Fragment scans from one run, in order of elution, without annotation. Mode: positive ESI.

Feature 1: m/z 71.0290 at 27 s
intense, > 50 %	71.029 68.526 59.521
moderate, 10–50 %	60.022 58.998 55.935 53.003
faint, ≤ 10 %	56.965 53.039 51.760

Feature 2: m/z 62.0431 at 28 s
intense, > 50 %	62.043
faint, ≤ 10 %	59.521 58.917

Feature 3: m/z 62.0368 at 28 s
intense, > 50 %	62.037
moderate, 10–50 %	59.521
faint, ≤ 10 %	56.357

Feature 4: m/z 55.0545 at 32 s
intense, > 50 %	55.054
moderate, 10–50 %	53.039 53.002
faint, ≤ 10 %	51.023

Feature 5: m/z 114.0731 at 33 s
intense, > 50 %	90.948 72.937
moderate, 10–50 %	108.958 91.057

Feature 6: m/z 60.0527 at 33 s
intense, > 50 %	60.081 60.053 60.045

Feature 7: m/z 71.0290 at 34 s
intense, > 50 %	71.029 68.526 59.521
moderate, 10–50 %	69.027 58.998 55.935
faint, ≤ 10 %	61.694 60.022 59.893 56.429 53.003

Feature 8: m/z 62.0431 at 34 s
intense, > 50 %	62.043
faint, ≤ 10 %	59.521 57.533

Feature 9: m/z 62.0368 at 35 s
intense, > 50 %	62.037
faint, ≤ 10 %	59.521 58.998 53.281

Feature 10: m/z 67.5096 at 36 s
intense, > 50 %	56.965
moderate, 10–50 %	67.510 65.039
faint, ≤ 10 %	65.682 59.878 52.335 51.255 50.907

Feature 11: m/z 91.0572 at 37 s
intense, > 50 %	91.058 72.937
moderate, 10–50 %	91.053 73.047
faint, ≤ 10 %	81.000 79.021 65.039 62.990 61.011

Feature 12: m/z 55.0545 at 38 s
intense, > 50 %	55.054
moderate, 10–50 %	53.039 53.002
faint, ≤ 10 %	51.023

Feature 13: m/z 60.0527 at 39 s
intense, > 50 %	60.081 60.053 60.045
faint, ≤ 10 %	59.961

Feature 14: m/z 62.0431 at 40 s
intense, > 50 %	62.043
faint, ≤ 10 %	59.521 58.644 53.202

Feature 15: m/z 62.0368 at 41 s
intense, > 50 %	62.037
moderate, 10–50 %	59.521

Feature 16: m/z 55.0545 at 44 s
intense, > 50 %	55.055
moderate, 10–50 %	53.039 53.002
faint, ≤ 10 %	51.023

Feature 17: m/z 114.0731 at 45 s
intense, > 50 %	90.948 72.937
moderate, 10–50 %	108.958 91.057
faint, ≤ 10 %	73.047

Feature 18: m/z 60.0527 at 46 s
intense, > 50 %	60.081 60.053 60.045
faint, ≤ 10 %	59.961

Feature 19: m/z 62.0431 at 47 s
intense, > 50 %	62.043
faint, ≤ 10 %	57.962

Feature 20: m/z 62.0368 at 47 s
intense, > 50 %	62.037
faint, ≤ 10 %	59.521 53.079 52.424 51.629

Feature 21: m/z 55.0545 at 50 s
intense, > 50 %	55.054
moderate, 10–50 %	53.039 53.002

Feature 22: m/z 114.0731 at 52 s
intense, > 50 %	90.948 72.937
moderate, 10–50 %	108.958 91.057
faint, ≤ 10 %	73.047

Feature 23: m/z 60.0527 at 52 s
intense, > 50 %	60.081 60.053 60.045

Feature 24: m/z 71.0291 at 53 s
intense, > 50 %	71.029 68.526 59.521
moderate, 10–50 %	58.998 55.935
faint, ≤ 10 %	69.027 59.773 56.965 53.039 53.003 50.516

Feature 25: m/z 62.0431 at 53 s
intense, > 50 %	62.043 62.037
moderate, 10–50 %	62.032
faint, ≤ 10 %	61.342

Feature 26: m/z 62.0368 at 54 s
intense, > 50 %	62.037
faint, ≤ 10 %	59.522 54.330

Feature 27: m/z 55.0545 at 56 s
intense, > 50 %	55.055
moderate, 10–50 %	53.039 53.003
faint, ≤ 10 %	51.023

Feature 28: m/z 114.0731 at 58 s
intense, > 50 %	90.948 72.937
moderate, 10–50 %	108.958 91.057

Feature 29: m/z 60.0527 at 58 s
intense, > 50 %	60.053
faint, ≤ 10 %	54.006

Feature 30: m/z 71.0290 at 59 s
intense, > 50 %	59.521
moderate, 10–50 %	71.029 68.526 58.998 55.935 53.002
faint, ≤ 10 %	69.027 67.585 66.924 60.022 57.145 56.965 55.282 53.063 52.466 51.308

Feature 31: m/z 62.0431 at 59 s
intense, > 50 %	62.043
faint, ≤ 10 %	59.521 58.624 58.554

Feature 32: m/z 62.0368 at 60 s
intense, > 50 %	62.037
moderate, 10–50 %	59.521
faint, ≤ 10 %	56.877

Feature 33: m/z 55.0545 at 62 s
intense, > 50 %	55.054
moderate, 10–50 %	53.039 53.003
faint, ≤ 10 %	51.023

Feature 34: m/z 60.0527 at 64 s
intense, > 50 %	60.081 60.053 60.045

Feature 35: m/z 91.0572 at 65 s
intense, > 50 %	91.057 72.937
moderate, 10–50 %	73.047
faint, ≤ 10 %	81.000 79.021 65.039

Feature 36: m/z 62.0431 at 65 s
intense, > 50 %	62.043
faint, ≤ 10 %	60.375 52.506

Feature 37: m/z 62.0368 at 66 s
intense, > 50 %	62.037
faint, ≤ 10 %	59.521

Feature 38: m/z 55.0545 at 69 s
intense, > 50 %	55.055
moderate, 10–50 %	53.039 53.003
faint, ≤ 10 %	51.023

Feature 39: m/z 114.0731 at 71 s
intense, > 50 %	90.948 72.937
moderate, 10–50 %	108.958 91.057
faint, ≤ 10 %	73.047

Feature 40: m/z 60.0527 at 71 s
intense, > 50 %	60.053
faint, ≤ 10 %	54.006 51.928

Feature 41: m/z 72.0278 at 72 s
intense, > 50 %	60.520 55.054
moderate, 10–50 %	72.028 69.525 69.027 60.996 60.022 57.058
faint, ≤ 10 %	68.527 60.958 59.999 59.521 58.998 56.050 53.039

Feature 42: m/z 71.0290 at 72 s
intense, > 50 %	71.029 68.526 59.521
moderate, 10–50 %	60.022 58.998
faint, ≤ 10 %	69.027 50.516

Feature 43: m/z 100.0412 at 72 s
intense, > 50 %	82.014 77.008 58.998
moderate, 10–50 %	95.019

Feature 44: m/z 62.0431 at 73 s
intense, > 50 %	59.521
moderate, 10–50 %	62.043 58.998
faint, ≤ 10 %	60.022 50.516

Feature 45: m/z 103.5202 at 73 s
intense, > 50 %	84.960
moderate, 10–50 %	56.965
faint, ≤ 10 %	97.007 85.963 85.028 71.952 58.065

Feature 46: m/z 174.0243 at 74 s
intense, > 50 %	132.081 128.019
moderate, 10–50 %	156.032 151.055 97.007

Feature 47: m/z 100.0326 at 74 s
intense, > 50 %	82.014 77.008 58.998
moderate, 10–50 %	95.019

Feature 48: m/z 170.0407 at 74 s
intense, > 50 %	147.024 128.019 105.003
moderate, 10–50 %	165.061 165.036 147.050 146.961 146.030 137.041 129.021 128.951 123.014 119.030 118.035 107.960 93.057 86.993
faint, ≤ 10 %	126.092

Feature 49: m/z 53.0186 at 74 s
intense, > 50 %	51.023

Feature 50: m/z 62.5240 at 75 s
intense, > 50 %	59.521
moderate, 10–50 %	60.520 60.022 58.998
faint, ≤ 10 %	59.999 50.516

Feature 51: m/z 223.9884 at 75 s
intense, > 50 %	218.983
moderate, 10–50 %	201.060 199.044 156.997 139.982 116.966
faint, ≤ 10 %	218.962 200.973 197.029 190.989 185.029 182.029 159.013 142.982

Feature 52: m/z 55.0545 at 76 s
intense, > 50 %	55.055
moderate, 10–50 %	53.039 53.003

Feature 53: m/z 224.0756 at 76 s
intense, > 50 %	218.983
moderate, 10–50 %	201.060 199.044 190.988 156.997 139.982
faint, ≤ 10 %	200.973 197.028 182.029 159.013 142.982 116.966

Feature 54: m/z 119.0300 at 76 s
intense, > 50 %	101.025
moderate, 10–50 %	119.030 91.054 83.014 59.940 59.930
faint, ≤ 10 %	90.948 78.009 77.008 59.999

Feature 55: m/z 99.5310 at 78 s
intense, > 50 %	82.014 58.998
moderate, 10–50 %	77.008
faint, ≤ 10 %	97.008 95.019 57.935 56.965

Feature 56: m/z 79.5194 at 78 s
intense, > 50 %	56.965
moderate, 10–50 %	76.515 67.510
faint, ≤ 10 %	71.029 59.521 58.505

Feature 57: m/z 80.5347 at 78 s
intense, > 50 %	71.029 60.958
moderate, 10–50 %	77.008 72.028 60.022 58.998 58.961 56.965 53.039 53.002
faint, ≤ 10 %	79.006 78.997 78.029 69.027 69.024 62.990 60.987 59.961

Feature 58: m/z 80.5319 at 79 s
intense, > 50 %	71.029 60.958
moderate, 10–50 %	77.008 72.028 60.022 58.998 58.961 53.039 53.002
faint, ≤ 10 %	78.997 69.027 69.024 62.990 60.996 60.987 59.961 56.965

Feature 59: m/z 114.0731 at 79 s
intense, > 50 %	90.948 72.937
moderate, 10–50 %	108.958 91.057
faint, ≤ 10 %	73.047 72.081

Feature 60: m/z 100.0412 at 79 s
intense, > 50 %	82.014 77.008 58.998
moderate, 10–50 %	95.019

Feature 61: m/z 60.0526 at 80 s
intense, > 50 %	60.053
faint, ≤ 10 %	56.869 54.053

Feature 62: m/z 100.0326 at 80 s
intense, > 50 %	82.014 77.008 58.998
moderate, 10–50 %	95.019

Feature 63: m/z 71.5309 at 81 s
intense, > 50 %	68.526 59.521
moderate, 10–50 %	71.530 69.525 69.027 60.520 60.022 58.998
faint, ≤ 10 %	60.996 59.999 55.055 50.516

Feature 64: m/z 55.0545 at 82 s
intense, > 50 %	55.054
moderate, 10–50 %	53.039 53.003
faint, ≤ 10 %	51.023

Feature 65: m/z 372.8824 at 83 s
intense, > 50 %	237.069 191.076
moderate, 10–50 %	305.057 304.894 236.907 122.924 106.950 90.977
faint, ≤ 10 %	322.123 67.964

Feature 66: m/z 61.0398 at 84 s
intense, > 50 %	61.040
faint, ≤ 10 %	56.965

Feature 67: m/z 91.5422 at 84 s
intense, > 50 %	62.982
moderate, 10–50 %	73.047 71.029
faint, ≤ 10 %	80.935 80.034 72.937

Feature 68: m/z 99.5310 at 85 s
intense, > 50 %	82.014 77.008 58.998
moderate, 10–50 %	97.007 95.019
faint, ≤ 10 %	56.965

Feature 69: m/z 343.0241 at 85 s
intense, > 50 %	207.050
moderate, 10–50 %	90.977 80.948
faint, ≤ 10 %	206.954 191.077 122.924

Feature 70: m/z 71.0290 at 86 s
intense, > 50 %	71.029 68.526 59.521
moderate, 10–50 %	60.022 58.998
faint, ≤ 10 %	69.027 50.516

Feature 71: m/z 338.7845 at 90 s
intense, > 50 %	96.922
moderate, 10–50 %	244.870 164.930
faint, ≤ 10 %	222.889 112.896 82.945

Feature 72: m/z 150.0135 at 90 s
intense, > 50 %	150.014 120.003 62.982

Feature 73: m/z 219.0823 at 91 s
intense, > 50 %	219.082
moderate, 10–50 %	177.061 159.050 82.945
faint, ≤ 10 %	202.056 90.976 86.993 62.982

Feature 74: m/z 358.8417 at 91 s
intense, > 50 %	96.922
moderate, 10–50 %	301.053 248.065
faint, ≤ 10 %	232.896 228.036 191.076 188.992 168.964 152.068 114.893 106.951 86.096 80.948

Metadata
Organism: Homo sapiens
Run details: material: cord serum; method: LC-MS/MS positive, data-dependent MS2 setting IE2
Project: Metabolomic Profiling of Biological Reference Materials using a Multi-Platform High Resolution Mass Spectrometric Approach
